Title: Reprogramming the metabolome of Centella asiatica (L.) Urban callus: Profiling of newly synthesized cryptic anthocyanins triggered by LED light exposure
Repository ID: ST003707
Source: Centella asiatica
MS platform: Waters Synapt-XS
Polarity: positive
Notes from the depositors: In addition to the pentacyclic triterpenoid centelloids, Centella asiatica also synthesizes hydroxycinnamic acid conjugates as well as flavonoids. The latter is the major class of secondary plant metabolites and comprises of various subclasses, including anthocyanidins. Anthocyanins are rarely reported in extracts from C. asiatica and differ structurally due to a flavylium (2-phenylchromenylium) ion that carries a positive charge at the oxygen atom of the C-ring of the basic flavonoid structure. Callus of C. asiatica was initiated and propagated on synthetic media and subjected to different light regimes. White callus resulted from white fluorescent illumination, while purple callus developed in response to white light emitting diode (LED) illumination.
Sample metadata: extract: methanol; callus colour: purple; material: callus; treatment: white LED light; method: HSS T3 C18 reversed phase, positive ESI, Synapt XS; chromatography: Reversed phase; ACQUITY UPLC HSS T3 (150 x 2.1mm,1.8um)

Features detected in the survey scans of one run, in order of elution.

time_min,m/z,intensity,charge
10.46,177.070,8.6e2,-
10.46,195.082,7.9e2,-
10.46,639.189,6.6e2,-
10.47,551.317,8.0e2,1
10.48,573.303,6.3e2,1
10.50,357.128,1.6e3,1
10.50,339.117,6.9e2,1
10.54,183.094,5.9e2,-
10.57,373.180,3.3e3,-
10.57,368.224,2.1e3,1
10.57,231.070,7.5e2,-
10.62,409.243,1.3e3,1
10.62,339.115,7.2e2,1
10.62,431.227,1.8e3,1
10.70,460.222,5.9e2,-
10.70,465.181,1.1e3,1
10.71,435.166,4.1e4,1
10.71,474.239,6.5e2,-
10.71,430.209,3.0e4,1
10.71,479.146,3.1e3,1
10.71,395.168,2.3e3,1
10.71,451.141,1.5e3,1
10.71,231.124,9.6e2,1
10.71,273.137,8.1e2,-
10.71,249.082,6.6e2,-
10.72,377.156,3.5e3,1
10.72,497.159,3.2e3,1
10.72,231.070,1.2e3,-
10.72,357.117,6.2e2,-
10.72,461.135,8.9e2,-
10.72,538.189,8.8e2,1
10.72,231.122,8.4e2,1
10.72,359.144,5.9e2,1
10.72,290.113,1.7e3,1
10.72,847.339,1.1e3,-
10.72,842.386,7.9e2,-
10.74,387.141,4.3e3,1
10.75,424.255,1.7e3,1
10.75,429.212,4.6e3,-
10.75,369.130,1.4e3,1
10.81,369.129,2.5e3,-
10.81,577.242,1.9e3,1
10.81,531.197,1.1e3,1
10.81,387.141,3.2e3,-
10.81,599.230,6.7e2,1
10.83,171.165,7.3e2,-
10.88,577.243,6.2e2,1
10.88,545.215,6.8e2,-
10.88,351.117,6.2e2,1
11.00,325.257,1.6e3,1
11.03,177.071,6.9e2,-
11.03,631.220,5.9e2,-
11.03,648.249,6.0e2,-
11.04,653.206,7.2e2,1
11.12,388.221,9.1e2,1
11.21,293.162,6.7e2,-
11.25,561.190,1.0e3,1
11.25,543.176,9.4e2,-
11.26,579.203,2.9e3,1
11.36,443.228,1.1e3,1
11.48,264.256,1.2e3,1
11.48,219.194,8.9e2,-
11.63,279.118,2.1e3,-
11.69,483.229,5.8e2,-
11.72,432.280,1.3e3,-
11.72,311.250,6.9e2,-
11.85,244.212,7.9e2,-
11.85,226.201,8.5e2,-
11.88,420.261,1.1e3,1
11.88,425.217,1.6e3,-
12.09,535.324,5.9e2,1
12.16,557.309,6.2e2,-
12.17,535.323,7.7e2,1
12.34,242.305,7.5e2,1
12.47,318.306,6.6e2,1
12.67,228.216,9.1e2,-
12.71,242.306,1.0e4,-
12.72,243.309,1.8e3,-
12.78,343.326,1.4e3,1
12.80,279.118,2.2e3,-
12.83,158.168,1.4e4,1
12.83,316.313,9.0e2,-
12.83,199.198,1.1e3,-
12.92,316.312,1.4e4,1
13.00,225.216,1.1e3,1
13.12,298.300,4.7e3,1
13.12,280.289,2.1e3,-
13.17,318.329,9.6e3,1
13.18,279.120,1.4e3,-
13.23,279.117,1.5e3,-
13.47,304.327,9.1e3,1
13.52,302.331,2.5e3,1
13.63,398.278,7.6e2,1
13.63,376.293,7.6e2,-
13.87,335.248,1.2e3,1
13.97,402.394,1.2e3,1
14.03,332.361,3.9e3,1
14.18,354.298,1.2e3,1
14.24,398.322,2.6e3,1
14.24,376.340,1.4e3,1
14.26,442.353,1.9e3,-
14.26,420.369,1.1e3,-
14.27,326.407,3.4e3,1
14.27,541.311,1.4e3,1
14.28,464.400,9.1e2,1
14.28,536.354,7.6e2,1
14.29,486.383,8.9e2,1
14.30,293.237,8.3e2,1
14.37,279.119,1.9e3,-
14.43,200.218,9.1e2,-
14.45,520.385,6.6e2,1
14.45,430.428,6.3e2,-
14.51,354.316,7.1e2,1
14.53,333.232,1.0e3,-
14.61,543.326,6.5e2,1
14.65,398.260,1.4e3,1
14.65,439.292,8.7e2,1
14.67,327.106,5.8e2,1
14.74,279.256,5.8e2,-
14.79,435.398,1.0e3,-
14.83,204.157,1.4e3,1
14.84,498.412,1.2e3,-
14.84,709.541,7.4e2,-
14.88,709.533,6.0e2,-
14.88,235.190,7.8e2,-
14.90,576.559,5.8e2,-
14.95,709.541,6.4e2,-
14.96,496.385,1.2e3,1
14.97,709.526,6.0e2,1
15.00,317.236,1.3e3,-
15.01,295.253,3.0e3,1
15.01,277.242,1.2e3,1
15.11,382.326,5.9e2,1
15.16,426.356,1.3e3,1
15.16,421.269,2.9e3,1
15.16,470.386,9.0e2,-
15.17,399.286,2.1e3,1
15.20,633.930,6.6e2,2
15.21,611.914,1.0e3,2
15.21,612.410,7.8e2,2
15.22,589.899,1.1e3,2
15.22,570.373,6.8e2,-
15.22,567.883,1.6e3,2
15.22,587.419,7.8e2,2
15.22,592.381,5.9e2,-
15.23,545.867,1.6e3,2
15.23,565.405,8.7e2,2
15.23,548.347,7.2e2,2
15.23,543.389,9.5e2,2
15.23,570.361,7.2e2,2
15.24,526.331,8.8e2,2
15.24,523.853,1.4e3,2
15.24,521.377,6.6e2,2
15.25,501.835,7.9e2,2
15.25,354.316,8.4e2,1
15.30,279.185,5.6e4,1
15.30,205.104,3.8e3,1
15.30,149.037,2.2e3,1
15.31,301.165,3.9e3,-
15.31,342.198,3.2e3,1
15.36,354.315,7.0e2,-
15.38,247.189,4.8e3,-
15.40,709.542,9.7e2,-
15.42,248.191,7.7e2,-
15.51,226.178,1.1e3,-
15.55,279.182,7.1e2,-
15.57,165.128,7.5e2,-
15.61,324.318,1.2e3,1
15.62,527.353,9.5e2,1
15.63,375.283,1.0e3,1
15.64,183.141,6.1e2,-
15.64,419.314,1.1e3,1
15.66,463.344,8.4e2,-
15.66,507.376,6.9e2,1
15.69,359.273,1.1e3,1
15.71,709.527,7.8e2,-
15.72,709.542,1.0e3,-
15.73,354.316,7.5e2,-
15.76,270.303,2.0e3,1
15.77,704.581,6.5e2,-
15.80,687.557,6.3e2,1
15.81,600.559,5.8e2,-
15.82,599.557,1.1e3,-
15.83,575.555,4.8e3,-
15.84,600.539,7.2e2,-
15.84,556.492,9.1e2,1
15.85,429.359,6.5e2,1
15.85,468.431,1.3e3,1
15.86,576.558,2.0e3,1
15.86,424.401,1.1e3,-
15.87,512.461,1.3e3,-
15.88,199.193,6.3e2,-
15.88,313.301,1.1e3,1
15.88,996.696,8.5e2,-
15.89,337.304,7.5e2,-
15.90,952.664,1.2e3,1
15.90,908.635,1.2e3,1
15.91,300.316,9.1e2,-
15.92,865.600,5.8e2,-
15.92,275.282,8.7e2,-
15.93,864.603,1.2e3,-
15.93,319.313,9.4e2,1
15.94,820.574,8.1e2,1
15.94,363.343,7.6e2,-
15.96,279.118,4.1e3,1
15.96,166.112,9.6e2,-
15.98,251.069,2.1e3,-
15.98,292.100,1.7e3,1
15.98,267.292,1.2e3,-
16.00,170.112,7.6e2,-
16.01,279.184,8.8e2,1
16.02,171.164,8.3e2,-
16.02,187.143,7.9e2,-
16.07,326.335,6.0e2,-
17.98,226.032,3.2e3,-
17.98,228.029,1.4e3,-
17.98,186.997,1.2e3,-
17.98,359.270,9.5e2,-
17.98,247.189,2.5e5,1
17.98,165.128,1.4e4,1
17.98,226.972,4.8e3,-
17.98,289.204,3.6e3,-
17.98,230.161,3.3e3,-
17.98,206.159,2.6e3,-
17.98,350.146,2.2e3,-
17.98,330.234,1.0e3,-
17.98,434.204,9.5e2,-
17.98,353.249,9.4e2,-
17.98,392.264,6.8e2,-
17.98,218.159,6.1e2,-
17.99,370.278,5.2e3,1
17.99,288.218,4.2e3,-
17.99,183.141,2.5e3,1
17.99,432.206,2.4e3,-
17.99,265.200,2.2e3,-
17.99,207.144,1.4e3,-
17.99,276.218,8.9e2,-
17.99,271.191,8.7e2,-
17.99,709.530,7.6e2,1
17.99,709.549,7.4e2,-
17.99,312.220,6.9e2,-
17.99,224.171,7.0e3,-
17.99,166.113,1.1e3,-
18.00,226.033,2.4e3,1
18.00,167.027,2.3e3,-
18.00,208.058,2.3e3,1
18.00,185.001,2.1e3,-
18.00,575.553,1.3e3,1
18.00,151.048,1.1e3,1
18.00,186.996,9.0e2,-
18.00,192.079,6.0e2,-
18.01,183.001,9.2e2,-
18.01,182.003,6.7e2,-
18.01,243.025,6.4e2,-
18.13,257.954,6.1e2,-
18.14,279.118,2.3e3,1
18.43,191.010,5.9e2,-
18.49,200.006,7.3e2,-
